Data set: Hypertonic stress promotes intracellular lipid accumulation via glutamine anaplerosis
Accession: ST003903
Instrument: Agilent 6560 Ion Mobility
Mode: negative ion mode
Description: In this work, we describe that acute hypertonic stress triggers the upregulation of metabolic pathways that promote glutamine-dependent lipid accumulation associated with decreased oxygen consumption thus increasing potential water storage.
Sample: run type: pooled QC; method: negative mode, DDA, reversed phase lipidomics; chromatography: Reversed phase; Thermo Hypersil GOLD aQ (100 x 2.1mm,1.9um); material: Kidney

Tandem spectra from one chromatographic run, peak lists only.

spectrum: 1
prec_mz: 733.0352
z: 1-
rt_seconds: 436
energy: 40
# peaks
x=385.0041 y=1000
x=363.0280 y=964
x=228.9840 y=954
x=504.9782 y=898
x=178.9926 y=885
x=401.0166 y=819
x=106.0995 y=813
x=488.9744 y=763
x=278.9788 y=744
x=337.2728 y=741
x=143.0729 y=723
x=287.1536 y=669
x=241.1800 y=663
x=649.0274 y=653
x=306.0159 y=648
x=166.9929 y=599
x=263.0372 y=555
x=301.0050 y=548
x=409.9421 y=540
x=121.0292 y=520
x=334.2833 y=499
x=365.0100 y=489
//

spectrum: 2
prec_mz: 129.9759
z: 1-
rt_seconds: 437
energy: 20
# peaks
x=122.0920 y=1000
x=115.9030 y=530
x=112.0247 y=465
x=105.9923 y=464
x=126.8394 y=398
x=108.9949 y=342
x=120.8390 y=336
//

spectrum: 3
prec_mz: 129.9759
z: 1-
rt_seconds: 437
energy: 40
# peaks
x=103.8768 y=1000
x=118.9528 y=721
x=107.1336 y=717
x=114.1062 y=641
x=119.8450 y=641
x=114.1431 y=570
x=113.8899 y=451
x=123.1578 y=359
//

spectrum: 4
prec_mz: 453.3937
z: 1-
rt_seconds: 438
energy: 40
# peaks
x=294.9985 y=1000
x=391.3944 y=990
x=217.0688 y=854
x=155.1044 y=766
x=151.8504 y=476
x=112.9877 y=457
x=167.9977 y=448
x=163.0422 y=444
x=239.9736 y=440
x=200.9931 y=433
x=132.9904 y=398
x=166.0195 y=376
x=211.1335 y=354
x=183.0042 y=307
x=386.9642 y=296
x=435.3881 y=235
x=310.0043 y=225
x=358.2263 y=210
x=343.7733 y=203
x=268.9954 y=168
x=155.1205 y=159
x=364.9963 y=118
//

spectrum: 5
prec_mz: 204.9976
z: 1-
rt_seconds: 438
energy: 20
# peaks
x=116.9912 y=1000
x=164.9930 y=519
x=191.8902 y=159
x=141.9519 y=106
x=142.8480 y=99
x=119.9959 y=93
x=127.9932 y=93
x=133.9510 y=84
x=173.0636 y=80
x=108.1146 y=74
x=190.8802 y=73
x=154.1279 y=66
x=149.9531 y=63
x=181.8581 y=60
x=120.8620 y=53
x=165.1566 y=53
x=191.0003 y=53
x=176.1856 y=47
x=164.1995 y=47
x=136.0456 y=46
x=189.9734 y=46
x=122.0344 y=41
//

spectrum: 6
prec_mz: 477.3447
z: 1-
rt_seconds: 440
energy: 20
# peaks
x=185.0829 y=1000
x=281.2448 y=911
x=230.0479 y=861
x=297.0026 y=798
x=218.9877 y=778
x=431.0113 y=605
x=284.9629 y=584
x=472.9772 y=570
x=394.0420 y=502
x=271.9807 y=486
x=165.0195 y=448
x=387.0122 y=445
x=407.9855 y=422
x=348.0371 y=342
x=253.0271 y=337
x=436.9947 y=299
x=174.9350 y=299
x=373.0069 y=296
x=188.9980 y=293
x=151.0758 y=278
x=312.2733 y=246
x=299.1380 y=199
//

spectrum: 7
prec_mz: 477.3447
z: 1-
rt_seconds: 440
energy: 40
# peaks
x=260.9976 y=1000
x=222.9963 y=529
x=182.9863 y=524
x=238.0127 y=498
x=265.9875 y=492
x=269.0175 y=458
x=254.0082 y=416
x=156.8926 y=381
x=189.0163 y=338
x=227.0262 y=299
x=207.1655 y=193
x=257.1641 y=169
x=324.8446 y=127
x=396.0031 y=114
x=190.8177 y=110
x=177.1628 y=91
x=451.7917 y=82
x=164.9947 y=76
x=398.3727 y=75
x=371.9034 y=71
x=310.9109 y=63
x=444.7473 y=63
//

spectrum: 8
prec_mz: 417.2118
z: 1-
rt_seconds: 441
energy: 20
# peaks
x=171.1413 y=1000
x=147.0815 y=838
x=221.1520 y=829
x=349.2294 y=776
x=248.9711 y=687
x=171.0983 y=633
x=272.9940 y=551
x=333.0229 y=501
x=245.0043 y=447
x=328.9872 y=444
x=258.9750 y=409
x=273.0122 y=378
x=293.0001 y=240
x=381.2135 y=225
x=302.0371 y=225
x=194.9893 y=220
x=223.2706 y=217
x=353.2632 y=210
x=294.0245 y=199
x=253.2485 y=165
x=233.1804 y=152
x=171.1686 y=151
//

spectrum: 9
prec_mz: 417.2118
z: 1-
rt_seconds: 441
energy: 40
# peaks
x=280.9781 y=1000
x=268.9901 y=753
x=244.9886 y=521
x=406.4076 y=454
x=171.0290 y=357
x=297.3066 y=261
x=184.0174 y=260
x=270.7939 y=211
x=302.9744 y=181
x=316.8809 y=178
x=102.0116 y=134
x=248.8910 y=115
x=399.7409 y=102
x=212.2351 y=96
x=216.1073 y=74
x=343.8741 y=74
x=208.2577 y=70
x=282.0063 y=69
x=414.1592 y=67
x=306.7380 y=66
x=157.9761 y=64
x=143.8804 y=60
//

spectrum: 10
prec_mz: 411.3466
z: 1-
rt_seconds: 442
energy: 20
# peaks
x=367.3178 y=1000
x=349.3445 y=938
x=368.3588 y=905
x=324.2885 y=871
x=323.3303 y=850
x=226.0572 y=799
x=118.9930 y=594
x=169.0849 y=575
x=270.9869 y=575
x=349.3129 y=498
x=302.9874 y=445
x=246.9862 y=410
x=173.0044 y=407
x=331.9831 y=335
x=113.0592 y=334
x=290.9696 y=326
x=293.2448 y=278
x=342.9988 y=275
x=143.0705 y=254
x=348.3850 y=221
x=130.8450 y=204
x=124.8931 y=180
//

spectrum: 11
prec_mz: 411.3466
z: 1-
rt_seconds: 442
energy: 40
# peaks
x=252.9848 y=1000
x=261.0215 y=995
x=302.9909 y=859
x=226.9910 y=811
x=239.0140 y=677
x=206.0468 y=653
x=179.0099 y=647
x=243.0027 y=640
x=218.9789 y=570
x=278.9786 y=566
x=101.0264 y=562
x=107.0472 y=527
x=247.9930 y=493
x=102.9999 y=425
x=352.9932 y=312
x=161.0244 y=244
x=209.1313 y=212
x=303.0481 y=187
x=140.9265 y=180
x=164.9691 y=155
x=239.0353 y=127
x=178.8048 y=121
//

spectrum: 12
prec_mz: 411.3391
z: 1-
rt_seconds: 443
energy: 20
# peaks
x=411.3444 y=1000
x=397.3916 y=433
x=393.3315 y=407
x=302.9832 y=369
x=352.2585 y=306
x=267.0217 y=305
x=330.9834 y=301
x=113.0618 y=300
x=365.3363 y=227
x=311.0100 y=205
x=304.9871 y=205
x=222.9984 y=193
x=207.1410 y=157
x=121.0082 y=154
x=308.0307 y=140
x=351.2565 y=140
x=350.9923 y=134
x=278.9871 y=130
x=342.9875 y=128
x=296.1333 y=108
x=156.9890 y=99
x=309.2798 y=96
//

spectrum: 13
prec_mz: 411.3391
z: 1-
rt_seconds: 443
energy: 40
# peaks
x=196.0176 y=1000
x=280.9831 y=960
x=157.9900 y=861
x=159.0084 y=794
x=219.0070 y=769
x=283.0236 y=745
x=323.0490 y=713
x=197.0207 y=683
x=273.9891 y=636
x=154.9931 y=591
x=283.0481 y=489
x=256.9804 y=414
x=200.9959 y=377
x=237.9887 y=326
x=232.9852 y=314
x=394.9734 y=262
x=241.9921 y=240
x=231.9877 y=153
x=131.8729 y=142
x=222.0145 y=134
x=285.0563 y=110
x=295.0210 y=103
//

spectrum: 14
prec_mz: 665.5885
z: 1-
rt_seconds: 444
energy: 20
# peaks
x=665.5876 y=1000
x=475.4116 y=128
x=277.0197 y=116
x=112.9848 y=113
x=188.1004 y=110
x=480.9656 y=107
x=134.0356 y=95
x=305.2448 y=90
x=239.1595 y=90
x=304.9803 y=87
x=421.0244 y=85
x=245.1110 y=81
x=377.2022 y=79
x=332.2707 y=77
x=241.2125 y=74
x=431.0092 y=73
x=288.1444 y=68
x=266.9799 y=66
x=399.1998 y=66
x=555.3200 y=62
x=367.3008 y=60
x=605.4781 y=58
//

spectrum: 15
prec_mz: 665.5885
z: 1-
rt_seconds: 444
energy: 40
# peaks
x=367.2997 y=1000
x=665.5901 y=737
x=341.2819 y=418
x=311.1621 y=390
x=371.9780 y=362
x=294.9917 y=350
x=267.0005 y=347
x=316.0336 y=345
x=479.4469 y=339
x=187.9847 y=320
x=353.0992 y=316
x=495.4455 y=308
x=395.3196 y=302
x=491.9997 y=297
x=153.0473 y=292
x=331.0359 y=292
x=329.0044 y=288
x=220.0060 y=288
x=404.0208 y=287
x=438.0140 y=271
x=450.0196 y=261
x=241.2094 y=260
//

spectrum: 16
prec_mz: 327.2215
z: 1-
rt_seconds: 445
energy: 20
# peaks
x=199.0062 y=1000
x=154.9919 y=746
x=240.0110 y=544
x=281.2471 y=510
x=269.0848 y=491
x=246.9800 y=333
x=291.1889 y=286
x=286.9800 y=189
x=241.0127 y=182
x=267.1897 y=177
x=302.0922 y=115
x=261.9760 y=114
x=296.7771 y=77
x=307.0133 y=74
x=137.1387 y=66
x=227.2119 y=63
x=134.1786 y=47
x=192.8160 y=47
x=271.0509 y=47
x=199.0390 y=45
x=155.0337 y=44
x=114.8388 y=44
//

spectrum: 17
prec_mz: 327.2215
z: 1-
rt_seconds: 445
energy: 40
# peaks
x=185.0067 y=1000
x=163.0135 y=896
x=135.0436 y=741
x=119.0495 y=467
x=199.0069 y=383
x=199.0206 y=290
x=309.1541 y=252
x=240.0739 y=137
x=276.2618 y=121
x=185.9935 y=104
x=309.1784 y=96
x=294.9195 y=78
x=231.9397 y=69
x=107.8906 y=65
x=298.0804 y=59
x=219.0046 y=58
x=101.8546 y=56
x=287.0968 y=55
x=203.1415 y=53
x=199.9928 y=51
x=192.9512 y=51
x=253.2927 y=45
//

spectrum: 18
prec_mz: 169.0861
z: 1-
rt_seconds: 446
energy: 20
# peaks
x=156.1285 y=1000
x=140.9843 y=917
x=164.9780 y=916
x=105.9136 y=750
x=111.0260 y=750
x=151.0786 y=750
x=101.8686 y=739
x=133.0925 y=667
x=128.1585 y=583
x=102.1126 y=500
x=167.0925 y=500
//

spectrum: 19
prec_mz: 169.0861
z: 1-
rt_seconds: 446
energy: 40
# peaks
x=164.8368 y=1000
x=136.1225 y=770
x=132.9531 y=629
x=157.8972 y=623
x=107.8653 y=568
x=100.9705 y=510
x=101.8704 y=510
x=111.1029 y=510
x=127.1019 y=510
x=163.1921 y=454
x=153.8293 y=359
x=119.1408 y=354
x=122.9001 y=341
x=158.1322 y=302
x=148.0887 y=290
x=111.8554 y=284
x=126.0107 y=284
//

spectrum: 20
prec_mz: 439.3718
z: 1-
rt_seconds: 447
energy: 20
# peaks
x=126.9986 y=1000
x=223.2073 y=868
x=129.1051 y=734
x=339.9887 y=623
x=409.3700 y=569
x=393.3708 y=563
x=397.2610 y=534
x=439.3758 y=514
x=241.0069 y=498
x=325.3372 y=493
x=339.0017 y=475
x=351.3247 y=470
x=299.0280 y=444
x=226.9887 y=417
x=335.0053 y=416
x=344.0529 y=370
x=395.3524 y=345
x=145.0494 y=328
x=242.9919 y=301
x=365.2511 y=298
x=381.3327 y=298
x=377.3062 y=295
//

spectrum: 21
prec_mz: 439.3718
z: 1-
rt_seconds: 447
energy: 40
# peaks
x=231.0134 y=1000
x=211.0217 y=952
x=319.0292 y=777
x=178.9910 y=658
x=367.2989 y=640
x=223.0014 y=529
x=228.9871 y=521
x=267.0046 y=515
x=364.3193 y=505
x=421.3766 y=494
x=206.0347 y=447
x=230.0022 y=424
x=190.0648 y=414
x=377.3753 y=351
x=291.1523 y=238
x=309.9803 y=206
x=336.0560 y=81
x=119.0609 y=70
x=167.0700 y=70
x=201.7963 y=70
x=429.3176 y=64
x=370.8247 y=62
//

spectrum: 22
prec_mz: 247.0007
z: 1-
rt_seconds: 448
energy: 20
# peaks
x=178.9915 y=1000
x=207.0059 y=763
x=138.9992 y=741
x=107.0501 y=420
x=140.9928 y=409
x=195.0043 y=224
x=179.9176 y=156
x=148.9665 y=81
x=178.2009 y=78
x=241.2335 y=73
x=203.1816 y=65
x=231.2776 y=60
x=232.8513 y=58
x=212.1796 y=58
x=162.1678 y=57
x=125.9862 y=53
x=199.8748 y=53
x=126.8786 y=49
x=189.8201 y=49
x=109.9676 y=45
x=130.9642 y=45
x=200.9330 y=45
//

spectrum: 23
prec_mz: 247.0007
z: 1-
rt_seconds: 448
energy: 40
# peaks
x=104.0510 y=1000
x=114.0229 y=320
x=174.9026 y=114
x=105.9100 y=108
x=108.8787 y=100
x=232.7825 y=89
x=226.2615 y=81
x=166.9307 y=78
x=228.9209 y=65
x=116.9459 y=64
x=211.8708 y=64
x=138.9134 y=62
x=235.0103 y=59
x=153.8260 y=57
x=205.7917 y=57
x=123.0428 y=57
x=241.9575 y=57
x=233.2507 y=53
x=206.9007 y=52
x=133.9939 y=51
x=182.9240 y=50
x=186.9475 y=50
//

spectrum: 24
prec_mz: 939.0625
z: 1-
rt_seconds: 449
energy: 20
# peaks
x=101.0237 y=1000
x=437.2592 y=995
x=547.0092 y=991
x=517.0116 y=980
x=664.9828 y=926
x=801.5162 y=857
x=919.1031 y=835
x=795.0617 y=824
x=939.0578 y=809
x=417.0039 y=754
x=450.3617 y=707
x=530.9564 y=700
x=554.9986 y=700
x=353.2662 y=688
x=610.9984 y=667
x=423.0116 y=662
x=132.9776 y=635
x=398.9568 y=631
x=373.1880 y=630
x=411.0044 y=612
x=297.0310 y=580
x=609.4968 y=571
//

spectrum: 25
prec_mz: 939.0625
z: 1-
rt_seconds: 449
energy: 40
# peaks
x=695.0050 y=1000
x=195.0047 y=965
x=228.9870 y=961
x=348.9884 y=882
x=417.1953 y=821
x=517.0119 y=761
x=534.9774 y=753
x=152.0676 y=730
x=517.4077 y=709
x=116.9953 y=641
x=111.0784 y=625
x=625.0417 y=615
x=722.9801 y=574
x=267.0639 y=572
x=502.9909 y=567
x=508.4398 y=567
x=606.9870 y=559
x=690.9951 y=534
x=634.9930 y=508
x=259.0784 y=481
x=658.0651 y=468
x=791.0408 y=466
//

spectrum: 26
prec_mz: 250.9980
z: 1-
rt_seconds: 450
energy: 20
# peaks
x=210.9988 y=1000
x=115.0294 y=591
x=116.9933 y=514
x=182.9769 y=497
x=171.8628 y=72
x=162.1766 y=51
x=131.8365 y=49
x=183.0180 y=44
x=165.9305 y=44
x=225.9533 y=44
x=227.1255 y=44
x=224.2840 y=41
x=144.9960 y=41
x=115.0865 y=40
x=119.8398 y=39
x=245.8180 y=39
x=181.0386 y=36
x=148.9241 y=33
x=227.2329 y=31
//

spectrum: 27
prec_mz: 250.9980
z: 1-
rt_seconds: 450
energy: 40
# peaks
x=114.9993 y=1000
x=116.9948 y=508
x=166.1680 y=263
x=129.0930 y=183
x=156.9986 y=160
x=132.0966 y=137
x=176.7838 y=120
x=170.8389 y=116
x=152.1274 y=115
x=182.1974 y=115
x=116.9497 y=114
x=214.8416 y=92
x=133.8807 y=81
x=144.0598 y=81
x=146.1370 y=80
x=190.0118 y=80
x=225.8958 y=80
x=154.8669 y=80
x=171.1253 y=80
x=201.9198 y=80
x=220.1586 y=80
x=233.2016 y=80
//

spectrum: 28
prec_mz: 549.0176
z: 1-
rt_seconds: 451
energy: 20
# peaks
x=255.2000 y=1000
x=340.9807 y=896
x=113.0603 y=787
x=306.9654 y=701
x=213.9857 y=678
x=319.1172 y=630
x=385.0255 y=612
x=151.0709 y=605
x=166.0914 y=573
x=383.0219 y=550
x=232.1287 y=526
x=384.9789 y=506
x=489.3845 y=495
x=364.9882 y=485
x=144.9921 y=469
x=359.2029 y=457
x=165.0551 y=449
x=436.1324 y=445
x=204.9830 y=442
x=323.7374 y=407
x=485.9789 y=407
x=489.0419 y=394
//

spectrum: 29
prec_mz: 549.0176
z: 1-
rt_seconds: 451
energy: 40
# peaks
x=104.9941 y=1000
x=241.0309 y=995
x=231.0044 y=948
x=339.0276 y=837
x=279.0090 y=770
x=258.0391 y=629
x=152.9946 y=569
x=295.2241 y=527
x=257.0142 y=525
x=269.1165 y=507
x=302.9810 y=483
x=404.9711 y=457
x=375.0008 y=457
x=272.0048 y=449
x=309.0016 y=429
x=225.1129 y=427
x=299.0234 y=412
x=445.0419 y=376
x=204.0572 y=369
x=255.0227 y=366
x=333.9601 y=366
x=317.0154 y=365
//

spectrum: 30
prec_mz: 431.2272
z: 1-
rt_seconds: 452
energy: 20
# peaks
x=113.0617 y=1000
x=202.9950 y=894
x=203.8622 y=757
x=282.0084 y=688
x=251.7628 y=664
x=385.2797 y=634
x=324.9857 y=618
x=250.0047 y=604
x=144.9917 y=589
x=384.0226 y=567
x=137.0912 y=530
x=151.0757 y=417
x=369.1936 y=415
x=325.1577 y=397
x=431.2295 y=365
x=241.0018 y=346
x=229.1061 y=324
x=351.9897 y=322
x=399.1982 y=303
x=278.9894 y=245
x=330.0042 y=223
x=313.0112 y=194
//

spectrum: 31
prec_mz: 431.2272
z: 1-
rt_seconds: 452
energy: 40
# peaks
x=268.9780 y=1000
x=207.9927 y=863
x=129.9950 y=496
x=296.0430 y=467
x=225.0287 y=392
x=186.9815 y=310
x=111.0184 y=276
x=416.1958 y=237
x=111.0810 y=194
x=233.0018 y=193
x=399.8523 y=186
x=260.1668 y=185
x=372.9239 y=156
x=421.4086 y=141
x=253.2928 y=137
x=124.9714 y=133
x=156.1372 y=109
x=309.7411 y=109
x=321.6817 y=90
x=362.2318 y=85
x=195.7771 y=83
x=124.1254 y=77
//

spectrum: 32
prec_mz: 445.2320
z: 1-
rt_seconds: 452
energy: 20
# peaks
x=364.9777 y=1000
x=361.0087 y=625
x=112.9877 y=599
x=386.4600 y=510
x=365.0177 y=500
x=321.0023 y=494
x=235.9862 y=469
x=232.9844 y=447
x=365.0597 y=407
x=300.9926 y=384
x=271.0006 y=353
x=307.0187 y=342
x=171.1011 y=318
x=229.9986 y=274
x=293.0047 y=269
x=405.0014 y=225
x=237.0134 y=219
x=226.9966 y=204
x=338.0479 y=186
x=311.9876 y=184
x=383.2527 y=164
x=424.9992 y=153
//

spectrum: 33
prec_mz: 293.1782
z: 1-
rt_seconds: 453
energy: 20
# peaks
x=192.1173 y=1000
x=193.1600 y=724
x=180.9880 y=711
x=272.9965 y=604
x=236.1061 y=562
x=221.1517 y=537
x=190.9966 y=531
x=164.9913 y=201
x=192.2227 y=183
x=220.1431 y=104
x=101.0789 y=89
x=267.1272 y=85
x=204.2038 y=80
x=258.7387 y=71
x=116.8933 y=67
x=143.8679 y=67
x=172.0543 y=58
x=221.1915 y=58
x=213.0211 y=53
x=174.2136 y=49
x=257.0582 y=45
x=293.1786 y=45
//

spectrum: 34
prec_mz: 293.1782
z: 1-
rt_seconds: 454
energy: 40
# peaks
x=177.0934 y=1000
x=221.1522 y=987
x=220.0792 y=975
x=177.0107 y=563
x=140.9993 y=481
x=222.1527 y=371
x=104.9924 y=163
x=220.1844 y=108
x=235.8798 y=97
x=199.1676 y=81
x=128.0601 y=81
x=116.0790 y=70
x=134.1544 y=59
x=109.8677 y=59
x=217.9203 y=59
x=279.7687 y=59
x=163.9212 y=54
x=125.1263 y=54
x=221.1818 y=49
x=259.2815 y=49
x=236.9971 y=43
x=188.1998 y=38
//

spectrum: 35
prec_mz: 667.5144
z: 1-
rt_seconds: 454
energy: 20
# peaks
x=667.5195 y=1000
x=173.0464 y=856
x=515.3171 y=596
x=242.2202 y=554
x=121.0655 y=528
x=475.9797 y=481
x=418.9933 y=426
x=387.9867 y=391
x=227.1621 y=372
x=503.0094 y=371
x=423.3858 y=348
x=605.3575 y=337
x=281.2491 y=334
x=561.0167 y=327
x=299.1860 y=323
x=113.0614 y=314
x=232.0992 y=299
x=577.4751 y=284
x=101.0255 y=281
x=604.0471 y=279
x=524.0219 y=277
x=412.9965 y=267
//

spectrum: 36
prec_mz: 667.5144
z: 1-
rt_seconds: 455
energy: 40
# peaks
x=329.1597 y=1000
x=181.0056 y=929
x=243.2248 y=906
x=443.0142 y=665
x=162.9757 y=662
x=502.9734 y=661
x=185.0276 y=585
x=356.9859 y=584
x=241.2177 y=576
x=137.0950 y=515
x=197.8649 y=506
x=474.3684 y=505
x=623.5591 y=499
x=227.1309 y=494
x=101.9791 y=491
x=255.2019 y=490
x=374.9826 y=488
x=368.0015 y=451
x=325.9979 y=435
x=394.9457 y=430
x=317.0186 y=400
x=295.2451 y=391
//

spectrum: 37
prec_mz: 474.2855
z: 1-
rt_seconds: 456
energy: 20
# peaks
x=474.2878 y=1000
x=244.0191 y=291
x=283.0363 y=226
x=329.0000 y=162
x=314.9793 y=157
x=350.0027 y=139
x=433.3336 y=121
x=123.0428 y=115
x=282.9822 y=110
x=371.0927 y=104
x=302.1588 y=104
x=263.0251 y=103
x=417.8549 y=100
x=331.0370 y=86
x=128.0800 y=75
x=406.2317 y=57
x=194.9861 y=55
x=397.2629 y=33
x=147.9835 y=31
x=151.8574 y=27
x=123.0545 y=26
x=154.8410 y=25
//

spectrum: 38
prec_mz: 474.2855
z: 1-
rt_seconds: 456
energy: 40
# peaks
x=474.2867 y=1000
x=458.2514 y=801
x=228.0333 y=491
x=205.1583 y=453
x=234.0091 y=314
x=457.2480 y=232
x=442.2181 y=220
x=136.9820 y=184
x=393.7088 y=183
x=233.0000 y=165
x=191.1164 y=151
x=253.9960 y=125
x=251.0888 y=116
x=441.2132 y=116
x=432.0494 y=84
x=179.9204 y=78
x=191.1012 y=69
x=459.2742 y=66
x=260.1500 y=64
x=332.6742 y=44
x=331.9870 y=34
x=373.1045 y=34
//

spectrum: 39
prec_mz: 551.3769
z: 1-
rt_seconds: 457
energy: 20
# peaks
x=357.0028 y=1000
x=343.0059 y=845
x=427.0067 y=715
x=339.0196 y=704
x=466.3015 y=695
x=491.0065 y=694
x=515.2424 y=678
x=215.1230 y=640
x=235.0192 y=627
x=512.0191 y=618
x=451.9938 y=614
x=507.4788 y=556
x=316.0081 y=556
x=430.0298 y=541
x=246.9949 y=524
x=506.2965 y=469
x=162.1042 y=468
x=372.0069 y=467
x=441.9851 y=466
x=127.0729 y=462
x=511.0819 y=446
x=341.3141 y=446
//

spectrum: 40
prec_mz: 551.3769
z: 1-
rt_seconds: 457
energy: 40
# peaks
x=346.9911 y=1000
x=113.0584 y=969
x=163.0786 y=960
x=342.9800 y=958
x=270.9960 y=950
x=268.9976 y=868
x=214.9915 y=795
x=288.9833 y=697
x=324.9954 y=649
x=326.9825 y=623
x=286.0152 y=611
x=136.9840 y=571
x=507.4675 y=560
x=155.0007 y=532
x=271.9904 y=510
x=179.0103 y=469
x=405.0017 y=468
x=465.4241 y=447
x=387.3618 y=425
x=301.0053 y=414
x=354.9777 y=414
x=280.9846 y=399
//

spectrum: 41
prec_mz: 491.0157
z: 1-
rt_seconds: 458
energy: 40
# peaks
x=202.9907 y=1000
x=241.1771 y=890
x=324.9891 y=723
x=204.9921 y=662
x=150.9889 y=568
x=362.9730 y=526
x=283.9850 y=469
x=367.3322 y=409
x=198.9993 y=398
x=342.9769 y=392
x=462.9845 y=340
x=193.0009 y=318
x=250.9902 y=309
x=284.2601 y=277
x=366.9783 y=260
x=213.0164 y=234
x=475.0363 y=223
x=327.0199 y=210
x=244.9879 y=160
x=234.9942 y=151
x=306.9877 y=141
x=362.9203 y=122
//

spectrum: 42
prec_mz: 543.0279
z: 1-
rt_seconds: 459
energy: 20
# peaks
x=113.0030 y=1000
x=165.0163 y=978
x=353.2638 y=690
x=232.9966 y=623
x=401.9738 y=616
x=112.9804 y=597
x=191.9978 y=531
x=356.9995 y=506
x=383.0070 y=490
x=278.9787 y=474
x=441.0249 y=448
x=359.0170 y=447
x=249.0072 y=412
x=329.7621 y=408
x=398.9984 y=394
x=365.0203 y=385
x=339.0017 y=354
x=413.9764 y=324
x=403.0572 y=308
x=395.0518 y=305
x=283.0010 y=279
x=413.3134 y=268
//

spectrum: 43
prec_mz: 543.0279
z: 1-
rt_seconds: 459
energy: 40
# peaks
x=112.9941 y=1000
x=360.9921 y=843
x=350.9892 y=800
x=189.1030 y=760
x=415.0692 y=754
x=290.9877 y=729
x=415.9882 y=693
x=292.9874 y=681
x=257.0198 y=633
x=291.0057 y=623
x=442.9933 y=528
x=270.9945 y=523
x=287.0091 y=479
x=300.0186 y=471
x=262.9899 y=471
x=135.0020 y=449
x=407.3839 y=372
x=213.1114 y=369
x=265.0201 y=369
x=254.8694 y=357
x=458.9221 y=337
x=311.0065 y=331
//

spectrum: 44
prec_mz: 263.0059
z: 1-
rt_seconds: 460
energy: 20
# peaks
x=126.9984 y=1000
x=173.0052 y=764
x=186.9959 y=536
x=128.9945 y=478
x=132.0569 y=367
x=194.9851 y=320
x=256.2901 y=176
x=151.0103 y=99
x=113.0315 y=89
x=129.1404 y=55
x=218.9943 y=55
x=256.3105 y=54
x=172.0406 y=52
x=188.1950 y=51
x=100.0888 y=50
x=226.0892 y=45
x=108.8425 y=44
x=165.9753 y=44
x=160.1023 y=38
x=146.0319 y=37
x=227.2460 y=37
x=166.9038 y=37
//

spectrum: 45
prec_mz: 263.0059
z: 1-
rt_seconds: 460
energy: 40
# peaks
x=116.9955 y=1000
x=114.9988 y=614
x=115.0177 y=135
x=122.8970 y=110
x=203.2312 y=98
x=224.8467 y=78
x=155.9373 y=70
x=136.9881 y=67
x=168.1773 y=63
x=142.1508 y=59
x=242.1367 y=59
x=231.1673 y=58
x=153.9899 y=54
x=202.8645 y=54
x=113.8832 y=49
x=115.0400 y=49
x=235.9208 y=46
x=250.7263 y=45
x=210.8144 y=45
x=212.1290 y=40
x=185.8131 y=40
x=206.8854 y=40
//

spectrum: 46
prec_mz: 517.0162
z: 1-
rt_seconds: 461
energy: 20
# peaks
x=256.9992 y=1000
x=287.0102 y=910
x=308.9901 y=755
x=417.0464 y=682
x=261.0003 y=664
x=296.0091 y=638
x=171.0103 y=624
x=377.0265 y=537
x=408.9881 y=529
x=453.2424 y=497
x=393.0237 y=479
x=370.9770 y=470
x=296.9960 y=455
x=306.9816 y=445
x=453.0178 y=439
x=396.9890 y=432
x=357.0177 y=414
x=335.9782 y=409
x=185.0824 y=389
x=345.0209 y=389
x=307.0032 y=337
x=368.9725 y=313
//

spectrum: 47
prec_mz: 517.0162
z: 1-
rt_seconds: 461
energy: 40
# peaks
x=206.0037 y=1000
x=125.0583 y=982
x=350.9874 y=949
x=334.9980 y=819
x=284.0119 y=573
x=204.9617 y=547
x=176.8014 y=521
x=220.9812 y=463
x=169.1021 y=447
x=332.9900 y=434
x=299.0121 y=421
x=494.0770 y=411
x=448.5297 y=403
x=183.1636 y=400
x=193.0036 y=329
x=243.1797 y=320
x=286.1017 y=318
x=212.0303 y=304
x=258.9935 y=301
x=316.0150 y=294
x=362.9870 y=279
x=397.0395 y=274
//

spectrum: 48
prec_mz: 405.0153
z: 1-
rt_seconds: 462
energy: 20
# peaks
x=324.9924 y=1000
x=260.9920 y=340
x=213.0224 y=327
x=195.0053 y=324
x=361.0022 y=283
x=277.1202 y=258
x=202.9928 y=247
x=104.9928 y=216
x=250.9928 y=216
x=139.9131 y=155
x=345.0180 y=115
x=318.2855 y=43
x=213.0478 y=41
x=223.0517 y=41
x=104.9034 y=39
x=204.0895 y=38
x=315.8160 y=33
x=292.0427 y=33
x=354.7997 y=33
//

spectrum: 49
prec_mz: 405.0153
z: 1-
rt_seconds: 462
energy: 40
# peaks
x=325.9947 y=1000
x=144.9917 y=418
x=287.9808 y=410
x=229.0233 y=358
x=352.1205 y=248
x=125.8429 y=211
x=152.9949 y=201
x=370.2157 y=179
x=323.0108 y=156
x=269.9873 y=111
x=117.0362 y=65
x=385.8571 y=65
x=333.7274 y=64
x=247.7186 y=60
x=332.3632 y=60
x=377.8134 y=55
x=160.9537 y=55
x=330.7363 y=55
x=363.1786 y=55
x=282.7707 y=48
x=273.8974 y=47
x=217.8228 y=47
//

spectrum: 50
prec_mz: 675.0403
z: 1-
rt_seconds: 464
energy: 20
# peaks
x=144.9920 y=1000
x=329.0182 y=983
x=479.0241 y=869
x=112.9856 y=851
x=491.0071 y=819
x=371.9837 y=814
x=635.1143 y=749
x=177.0162 y=746
x=550.9951 y=744
x=654.9748 y=693
x=510.9984 y=675
x=395.0156 y=665
x=257.1255 y=638
x=443.0070 y=632
x=480.9951 y=595
x=607.2229 y=589
x=570.9855 y=565
x=269.0174 y=544
x=359.0120 y=526
x=615.0115 y=525
x=468.9718 y=518
x=373.0004 y=503
//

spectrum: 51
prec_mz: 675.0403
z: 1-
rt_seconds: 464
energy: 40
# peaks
x=369.0257 y=1000
x=379.9865 y=910
x=440.0037 y=831
x=299.0310 y=823
x=197.0015 y=778
x=371.0202 y=762
x=511.0059 y=753
x=123.0796 y=733
x=225.0199 y=731
x=349.0046 y=717
x=425.0599 y=684
x=424.9771 y=682
x=646.8079 y=602
x=358.9983 y=598
x=327.0035 y=565
x=314.0357 y=496
x=365.0437 y=488
x=463.0056 y=438
x=100.9343 y=413
x=485.9971 y=399
x=344.9872 y=374
x=465.3021 y=372
//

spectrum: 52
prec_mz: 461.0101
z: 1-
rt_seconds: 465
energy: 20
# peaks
x=292.9952 y=1000
x=326.0435 y=996
x=296.9994 y=855
x=220.9843 y=742
x=421.0090 y=716
x=345.9737 y=621
x=337.0066 y=417
x=287.0162 y=377
x=351.0093 y=365
x=332.9779 y=355
x=441.0597 y=339
x=381.3498 y=333
x=288.9865 y=293
x=341.0210 y=240
x=250.9940 y=227
x=356.9970 y=200
x=355.3628 y=137
x=325.2207 y=117
x=229.9953 y=98
x=417.8481 y=90
x=224.9766 y=86
x=114.0057 y=82
//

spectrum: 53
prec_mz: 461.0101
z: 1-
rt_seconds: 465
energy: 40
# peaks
x=233.0569 y=1000
x=242.9991 y=829
x=252.9905 y=824
x=334.9757 y=742
x=300.9814 y=685
x=245.0081 y=616
x=268.9781 y=574
x=415.2617 y=459
x=260.0220 y=458
x=317.2430 y=457
x=255.0010 y=415
x=392.9788 y=368
x=167.1106 y=333
x=175.0176 y=320
x=394.2546 y=262
x=389.1691 y=236
x=253.9978 y=217
x=253.1926 y=176
x=193.0188 y=113
x=102.0213 y=102
x=222.2062 y=102
x=337.7663 y=89
//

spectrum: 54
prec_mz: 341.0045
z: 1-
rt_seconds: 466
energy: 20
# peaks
x=283.2656 y=1000
x=236.9934 y=949
x=295.3020 y=815
x=279.2333 y=628
x=165.0536 y=537
x=181.1600 y=481
x=216.9698 y=481
x=320.9986 y=406
x=204.9860 y=366
x=140.9930 y=335
x=242.2660 y=237
x=221.0003 y=214
x=201.1575 y=196
x=316.2795 y=136
x=217.0026 y=130
x=243.3061 y=119
x=189.1740 y=108
x=302.2184 y=108
x=181.1812 y=98
x=135.1631 y=90
x=285.1091 y=77
x=247.1989 y=74
//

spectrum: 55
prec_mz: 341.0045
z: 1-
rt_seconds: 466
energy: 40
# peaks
x=241.0035 y=1000
x=205.0051 y=810
x=252.9846 y=315
x=296.0251 y=147
x=217.9203 y=80
x=266.8205 y=74
x=171.2026 y=72
x=269.1026 y=72
x=173.1548 y=67
x=278.9784 y=67
x=288.8195 y=63
x=328.0861 y=62
x=255.0773 y=62
x=100.1060 y=58
x=327.7146 y=54
x=226.2617 y=54
x=278.8159 y=49
x=299.2280 y=49
x=322.9550 y=49
x=280.0189 y=49
x=288.0224 y=49
x=209.0128 y=49
//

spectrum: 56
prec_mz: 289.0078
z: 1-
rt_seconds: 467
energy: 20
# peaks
x=132.9867 y=1000
x=182.9778 y=1000
x=209.0369 y=635
x=152.9989 y=348
x=201.0178 y=304
x=178.8188 y=214
x=109.0348 y=183
x=180.0762 y=149
x=229.1368 y=89
x=279.9432 y=82
x=147.0041 y=78
x=133.0172 y=75
x=249.8848 y=73
x=172.0087 y=67
x=220.8504 y=67
x=284.7254 y=65
x=147.9287 y=56
x=103.8733 y=53
x=183.0227 y=49
x=215.9591 y=46
x=219.0056 y=46
x=257.0693 y=45
//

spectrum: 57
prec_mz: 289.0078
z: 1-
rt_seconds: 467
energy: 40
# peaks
x=152.9947 y=1000
x=178.9937 y=661
x=245.1752 y=255
x=112.8859 y=148
x=115.9629 y=131
x=263.0346 y=68
x=235.2182 y=64
x=153.0213 y=60
x=276.3251 y=59
x=260.2433 y=54
x=248.9404 y=51
x=267.2124 y=51
x=285.8551 y=43
x=156.1502 y=42
x=131.8809 y=38
x=153.0508 y=38
x=184.7954 y=34
x=194.7956 y=34
x=287.0671 y=34
x=285.7626 y=31
x=238.0098 y=30
x=278.9088 y=30
//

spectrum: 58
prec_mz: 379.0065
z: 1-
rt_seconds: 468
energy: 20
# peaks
x=155.0321 y=1000
x=371.7436 y=894
x=234.9840 y=660
x=181.0059 y=533
x=247.1922 y=531
x=316.3092 y=515
x=319.0137 y=434
x=166.9898 y=407
x=231.0062 y=379
x=114.9991 y=369
x=271.0013 y=351
x=254.9947 y=325
x=156.8635 y=247
x=300.7152 y=175
x=228.1851 y=102
x=297.3485 y=92
x=268.9144 y=82
x=306.8476 y=78
x=244.9466 y=78
x=271.0278 y=74
x=202.9245 y=67
x=235.0156 y=64
//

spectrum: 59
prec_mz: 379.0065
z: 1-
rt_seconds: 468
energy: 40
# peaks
x=338.8641 y=1000
x=110.9867 y=965
x=178.9872 y=960
x=203.9860 y=723
x=191.0341 y=641
x=152.9928 y=584
x=343.2131 y=566
x=331.0341 y=534
x=140.9962 y=472
x=195.0051 y=354
x=330.9839 y=352
x=290.9864 y=347
x=320.6537 y=236
x=116.9949 y=175
x=328.3317 y=120
x=219.1744 y=103
x=362.0068 y=96
x=331.0776 y=81
x=190.8081 y=76
x=243.0226 y=69
x=250.2641 y=68
x=347.6909 y=64
//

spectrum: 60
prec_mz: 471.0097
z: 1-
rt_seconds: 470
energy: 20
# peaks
x=301.9778 y=1000
x=327.2239 y=771
x=453.1559 y=756
x=139.0063 y=654
x=354.9867 y=498
x=351.0736 y=497
x=267.0436 y=492
x=227.0122 y=359
x=352.9941 y=358
x=135.0829 y=332
x=284.0044 y=305
x=308.1728 y=221
x=326.9912 y=188
x=410.9966 y=185
x=243.0197 y=156
x=334.9607 y=148
x=271.7267 y=147
x=297.7084 y=132
x=325.2396 y=119
x=407.8035 y=99
x=366.9651 y=99
x=139.0317 y=95
//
